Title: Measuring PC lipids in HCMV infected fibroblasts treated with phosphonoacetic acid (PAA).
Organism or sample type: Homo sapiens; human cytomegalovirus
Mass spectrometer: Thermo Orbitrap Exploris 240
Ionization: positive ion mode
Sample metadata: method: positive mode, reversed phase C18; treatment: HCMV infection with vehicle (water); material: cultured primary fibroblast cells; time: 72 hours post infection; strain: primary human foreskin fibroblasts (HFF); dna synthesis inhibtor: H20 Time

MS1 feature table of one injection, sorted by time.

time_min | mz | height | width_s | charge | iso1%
0.38 | 513.8424 | 5.8e5 | 5 | - | -
0.38 | 485.8112 | 3.6e5 | 6 | - | -
0.38 | 467.8369 | 2.6e5 | 9 | - | -
0.38 | 350.9824 | 1.4e5 | 4 | - | -
0.38 | 379.0136 | 1.2e5 | 5 | - | -
0.59 | 513.8424 | 2.1e5 | 4 | - | -
0.59 | 350.9824 | 1.2e5 | 5 | - | -
0.59 | 485.8112 | 8.2e4 | 9 | - | -
0.59 | 379.0138 | 7.0e4 | 5 | - | -
0.95 | 513.8423 | 1.3e5 | 4 | - | -
0.95 | 350.9823 | 9.2e4 | 5 | - | -
0.95 | 485.8108 | 7.0e4 | 5 | - | -
0.95 | 379.0140 | 6.2e4 | 5 | - | -
1.23 | 471.7956 | 7.5e4 | 8 | - | -
1.24 | 513.8424 | 2.4e5 | 4 | - | -
1.24 | 485.8111 | 1.0e5 | 4 | - | -
1.24 | 350.9824 | 9.9e4 | 5 | - | -
1.24 | 467.8370 | 6.5e4 | 5 | - | -
1.24 | 453.7849 | 6.4e4 | 6 | - | -
1.47 | 239.2248 | 1.7e5 | 47 | - | -
1.50 | 764.6180 | 3.1e5 | 23 | - | -
1.50 | 759.6625 | 2.7e5 | 22 | - | -
1.50 | 752.7101 | 2.6e5 | 22 | - | -
1.50 | 750.7131 | 2.0e5 | 23 | - | -
1.50 | 372.7380 | 1.9e5 | 23 | - | -
1.50 | 432.6937 | 1.7e5 | 23 | - | -
1.50 | 745.7576 | 1.3e5 | 23 | - | -
1.50 | 773.4930 | 1.3e5 | 20 | - | -
1.50 | 314.7794 | 1.2e5 | 24 | - | -
1.50 | 492.6492 | 8.4e4 | 25 | - | -
1.50 | 1301.1137 | 7.7e4 | 15 | - | -
1.50 | 743.7607 | 7.7e4 | 18 | - | -
1.50 | 376.7322 | 7.0e4 | 23 | - | -
1.52 | 762.6208 | 3.8e5 | 22 | - | -
1.52 | 767.5764 | 3.7e5 | 22 | - | -
1.52 | 757.6655 | 3.4e5 | 23 | - | -
1.52 | 780.4453 | 3.2e5 | 21 | - | -
1.52 | 755.6685 | 3.1e5 | 20 | - | -
1.52 | 747.7548 | 1.6e5 | 23 | - | -
1.52 | 768.5378 | 1.5e5 | 22 | - | -
1.52 | 258.8178 | 1.3e5 | 31 | - | -
1.52 | 898.3601 | 1.2e5 | 20 | - | -
1.52 | 768.6119 | 1.1e5 | 12 | - | -
1.52 | 751.7485 | 1.0e5 | 19 | - | -
1.52 | 900.3567 | 9.8e4 | 20 | - | -
1.52 | 548.6106 | 9.5e4 | 21 | - | -
1.52 | 1298.1538 | 7.9e4 | 21 | - | -
1.52 | 742.7993 | 7.5e4 | 17 | - | -
1.52 | 312.7823 | 7.3e4 | 23 | - | -
1.52 | 666.5252 | 7.3e4 | 10 | - | -
1.52 | 778.5229 | 6.5e4 | 22 | - | -
1.52 | 740.8018 | 6.4e4 | 22 | - | -
1.53 | 775.4900 | 2.6e5 | 23 | - | -
1.53 | 958.3154 | 1.3e5 | 21 | - | -
1.53 | 1293.1981 | 9.5e4 | 14 | - | -
1.53 | 724.4839 | 6.8e4 | 12 | - | -
1.55 | 220.1179 | 2.0e5 | 18 | - | -
1.55 | 956.3184 | 1.6e5 | 15 | - | -
1.55 | 838.4042 | 1.1e5 | 20 | - | -
1.55 | 844.3950 | 1.0e5 | 15 | - | -
1.55 | 1283.2886 | 1.0e5 | 13 | - | -
1.55 | 896.3628 | 8.7e4 | 18 | - | -
1.55 | 1305.1075 | 7.3e4 | 20 | - | -
1.55 | 1285.2846 | 7.2e4 | 20 | - | -
1.55 | 951.3628 | 6.6e4 | 16 | - | -
1.57 | 284.2947 | 6.9e5 | 4 | 1 | 20
1.57 | 338.3417 | 4.5e5 | 4 | - | -
1.57 | 296.2154 | 1.6e5 | 11 | - | -
1.57 | 428.6994 | 8.0e4 | 22 | - | -
1.57 | 310.2310 | 6.8e4 | 9 | - | -
1.58 | 1303.1097 | 8.9e4 | 13 | - | -
1.60 | 782.4424 | 3.3e5 | 23 | - | -
1.60 | 777.4871 | 3.2e5 | 21 | - | -
1.60 | 765.5793 | 3.2e5 | 22 | - | -
1.60 | 760.6239 | 3.2e5 | 21 | - | -
1.60 | 772.5317 | 3.1e5 | 22 | - | -
1.60 | 769.5733 | 2.7e5 | 21 | - | -
1.60 | 256.8207 | 2.7e5 | 24 | - | -
1.60 | 774.5288 | 2.6e5 | 22 | - | -
1.60 | 254.8237 | 2.0e5 | 30 | - | -
1.60 | 766.6149 | 1.6e5 | 15 | - | -
1.60 | 778.4485 | 1.6e5 | 15 | - | -
1.60 | 771.5703 | 1.5e5 | 22 | - | -
1.60 | 756.7042 | 1.5e5 | 21 | - | -
1.60 | 749.7516 | 1.3e5 | 22 | - | -
1.60 | 1308.0647 | 1.2e5 | 15 | - | -
1.60 | 748.7160 | 1.2e5 | 22 | - | -
1.60 | 336.1095 | 1.2e5 | 19 | - | -
1.60 | 1312.0585 | 9.9e4 | 16 | - | -
1.60 | 954.3216 | 9.1e4 | 15 | - | -
1.60 | 370.7409 | 9.0e4 | 24 | - | -
1.60 | 1288.2426 | 8.7e4 | 18 | - | -
1.60 | 1307.1034 | 8.3e4 | 12 | - | -
1.60 | 1295.1957 | 7.8e4 | 14 | - | -
1.60 | 1300.1510 | 7.8e4 | 14 | - | -
1.60 | 1014.2771 | 7.1e4 | 18 | - | -
1.62 | 779.4842 | 2.3e5 | 22 | - | -
1.62 | 754.7071 | 1.9e5 | 24 | - | -
1.62 | 781.4811 | 1.4e5 | 21 | - | -
1.62 | 1310.0614 | 1.2e5 | 21 | - | -
1.62 | 960.3119 | 1.1e5 | 12 | - | -
1.62 | 842.3979 | 1.1e5 | 14 | - | -
1.62 | 1286.2467 | 8.1e4 | 13 | - | -
1.62 | 1290.2397 | 6.9e4 | 16 | - | -
1.62 | 788.4338 | 6.9e4 | 23 | - | -
1.62 | 1281.2910 | 6.8e4 | 20 | - | -
1.62 | 773.5673 | 6.8e4 | 14 | - | -
1.62 | 1284.2491 | 6.6e4 | 10 | - | -
1.62 | 1291.2009 | 6.3e4 | 23 | - | -
1.62 | 786.5084 | 6.2e4 | 24 | - | -
1.63 | 770.5347 | 2.4e5 | 23 | - | -
1.63 | 763.5822 | 1.7e5 | 21 | - | -
1.63 | 753.6714 | 1.4e5 | 24 | - | -
1.63 | 776.5256 | 1.4e5 | 17 | - | -
1.63 | 490.6521 | 1.2e5 | 22 | - | -
1.63 | 1306.0673 | 1.2e5 | 9 | - | -
1.63 | 962.3089 | 8.3e4 | 14 | - | -
1.63 | 1016.2743 | 7.1e4 | 15 | - | -
1.63 | 546.6139 | 6.8e4 | 18 | - | -
1.65 | 335.1060 | 6.2e5 | 24 | - | -
1.65 | 761.6595 | 1.6e5 | 22 | - | -
1.65 | 215.1253 | 1.5e5 | 15 | - | -
1.65 | 488.6551 | 1.2e5 | 21 | - | -
1.65 | 902.3539 | 8.4e4 | 14 | - | -
1.65 | 783.5504 | 7.7e4 | 15 | - | -
1.65 | 763.6568 | 7.4e4 | 21 | - | -
1.65 | 783.4782 | 6.9e4 | 15 | - | -
1.65 | 1296.1565 | 6.9e4 | 20 | - | -
1.65 | 788.5054 | 6.4e4 | 17 | - | -
1.65 | 785.5470 | 6.4e4 | 18 | - | -
1.66 | 784.4395 | 2.7e5 | 23 | - | -
1.66 | 758.6269 | 1.4e5 | 23 | - | -
1.66 | 367.1322 | 1.3e5 | 30 | - | -
1.66 | 798.4165 | 9.6e4 | 18 | - | -
1.66 | 414.2698 | 9.2e4 | 34 | - | -
1.66 | 1018.2710 | 7.3e4 | 14 | - | -
1.66 | 796.4196 | 6.7e4 | 24 | - | -
1.66 | 606.5693 | 6.6e4 | 17 | - | -
1.66 | 800.4138 | 6.4e4 | 17 | - | -
1.66 | 550.6079 | 6.4e4 | 24 | - | -
1.66 | 793.4608 | 6.3e4 | 34 | - | -
1.68 | 374.7351 | 1.5e5 | 24 | - | -
1.68 | 251.1853 | 1.4e5 | 31 | - | -
1.68 | 840.4007 | 1.2e5 | 22 | - | -
1.68 | 316.7764 | 8.6e4 | 24 | - | -
1.68 | 1304.0706 | 7.2e4 | 22 | - | -
1.69 | 273.1672 | 3.4e5 | 14 | 1 | 15
1.69 | 786.4367 | 1.6e5 | 22 | - | -
1.69 | 430.6966 | 1.5e5 | 24 | - | -
1.69 | 470.9927 | 7.1e4 | 33 | 1 | 29
1.69 | 307.1539 | 7.0e4 | 31 | - | -
1.69 | 356.2796 | 6.5e4 | 12 | - | -
1.69 | 233.0784 | 6.4e4 | 23 | - | -
1.71 | 431.0947 | 6.4e5 | 27 | 1 | 30
1.71 | 309.1266 | 7.8e4 | 17 | - | -
1.71 | 434.6906 | 7.6e4 | 25 | - | -
1.74 | 241.2219 | 7.6e4 | 25 | - | -
1.76 | 226.1801 | 1.4e5 | 26 | - | -
1.76 | 548.0766 | 9.0e4 | 31 | - | -
1.78 | 450.1370 | 1.7e5 | 27 | - | -
1.78 | 331.2091 | 8.2e4 | 14 | - | -
1.81 | 207.1017 | 7.5e4 | 14 | - | -
1.86 | 467.8370 | 9.5e4 | 3 | - | -
1.90 | 243.0758 | 6.5e4 | 6 | - | -
1.92 | 233.0319 | 9.1e4 | 17 | - | -
1.94 | 274.2740 | 1.6e5 | 4 | - | -
1.94 | 218.0189 | 8.7e4 | 14 | - | -
1.94 | 206.1306 | 8.5e4 | 7 | - | -
1.94 | 311.1850 | 8.1e4 | 6 | - | -
1.95 | 217.0194 | 7.7e5 | 21 | - | -
1.95 | 319.0331 | 7.0e5 | 29 | - | -
1.95 | 213.0245 | 6.7e5 | 34 | 1 | 6
1.95 | 277.1797 | 2.4e5 | 21 | - | -
1.95 | 203.0038 | 2.2e5 | 23 | - | -
1.95 | 425.0417 | 1.3e5 | 29 | 1 | 33
1.95 | 232.0345 | 1.3e5 | 6 | - | -
1.95 | 214.0896 | 1.1e5 | 37 | - | -
1.95 | 442.3374 | 1.0e5 | 25 | - | -
1.95 | 576.1080 | 9.0e4 | 20 | 1 | 59
1.95 | 214.0241 | 8.2e4 | 15 | - | -
1.95 | 654.0855 | 7.6e4 | 16 | - | -
1.95 | 261.1097 | 7.2e4 | 21 | - | -
1.95 | 200.0084 | 6.6e4 | 22 | - | -
1.97 | 225.1962 | 2.8e5 | 9 | 1 | 15
1.97 | 378.9999 | 2.1e5 | 31 | 1 | 27
1.97 | 262.9705 | 1.6e5 | 32 | - | -
1.97 | 221.1173 | 1.3e5 | 22 | - | -
1.97 | 346.9736 | 1.3e5 | 32 | 1 | 23
1.97 | 622.1497 | 1.2e5 | 21 | - | -
1.97 | 248.9549 | 1.1e5 | 12 | - | -
1.97 | 318.9423 | 1.0e5 | 33 | - | -
1.97 | 336.9529 | 9.7e4 | 33 | - | -
1.97 | 421.0468 | 9.6e4 | 31 | - | -
1.97 | 295.1902 | 9.5e4 | 9 | - | -
1.97 | 320.0324 | 9.2e4 | 32 | - | -
1.97 | 411.0261 | 8.8e4 | 18 | - | -
1.97 | 265.1798 | 8.5e4 | 19 | - | -
1.97 | 207.1016 | 8.1e4 | 13 | - | -
1.97 | 321.0299 | 7.4e4 | 21 | - | -
1.98 | 333.0488 | 5.7e5 | 25 | 1 | 14
